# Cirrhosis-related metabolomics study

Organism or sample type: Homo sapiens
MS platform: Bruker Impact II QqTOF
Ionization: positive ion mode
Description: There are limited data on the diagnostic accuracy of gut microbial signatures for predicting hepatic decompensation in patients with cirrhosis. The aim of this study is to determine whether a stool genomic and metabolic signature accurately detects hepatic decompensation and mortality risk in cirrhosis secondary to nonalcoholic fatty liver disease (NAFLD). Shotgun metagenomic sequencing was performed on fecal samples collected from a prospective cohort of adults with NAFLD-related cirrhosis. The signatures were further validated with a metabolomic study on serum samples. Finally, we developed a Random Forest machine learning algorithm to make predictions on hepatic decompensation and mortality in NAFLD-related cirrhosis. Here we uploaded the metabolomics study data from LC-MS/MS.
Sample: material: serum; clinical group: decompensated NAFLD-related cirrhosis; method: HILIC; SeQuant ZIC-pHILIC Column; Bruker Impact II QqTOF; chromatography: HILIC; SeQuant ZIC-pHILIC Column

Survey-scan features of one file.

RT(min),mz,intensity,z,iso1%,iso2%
12.57,157.086,2.4e3,-,-,-
12.59,315.242,4.7e2,-,-,-
12.59,129.071,4.6e2,-,-,-
12.60,175.034,5.2e2,-,-,-
12.61,228.202,4.7e2,-,-,-
12.64,111.060,2.4e3,-,-,-
12.66,106.090,3.8e2,-,-,-
12.67,280.146,9.4e2,-,-,-
12.71,311.207,2.2e3,-,-,-
12.71,316.243,8.6e2,-,-,-
12.71,121.077,4.4e2,-,-,-
12.76,593.010,2.4e3,1,30,-
12.76,363.025,1.2e3,-,-,-
12.76,937.997,1.1e3,-,-,-
12.76,652.992,7.2e2,-,-,-
12.76,212.101,6.4e2,-,-,-
12.77,478.019,2.0e3,-,-,-
12.77,708.005,1.8e3,-,-,-
12.77,116.006,1.5e3,-,-,-
12.77,231.002,1.3e3,-,-,-
12.77,135.030,1.3e3,-,-,-
12.77,650.508,1.2e3,-,-,-
12.77,651.513,1.0e3,-,-,-
12.77,535.516,1.0e3,-,-,-
12.77,765.509,9.0e2,-,-,-
12.77,134.032,6.5e2,-,-,-
12.82,295.176,1.0e3,-,-,-
12.82,314.231,8.0e2,-,-,-
12.82,312.212,5.7e2,-,-,-
12.86,313.224,9.5e2,-,-,-
12.86,827.960,7.5e2,-,-,-
12.86,252.984,6.3e2,-,-,-
12.87,942.955,8.4e2,-,-,-
12.87,482.972,5.9e2,-,-,-
12.87,597.968,5.1e2,-,-,-
12.89,119.095,5.4e2,-,-,-
12.91,137.989,1.5e3,-,-,-
12.95,108.060,9.9e2,-,-,-
12.95,228.202,7.4e2,-,-,-
12.95,116.076,6.9e2,-,-,-
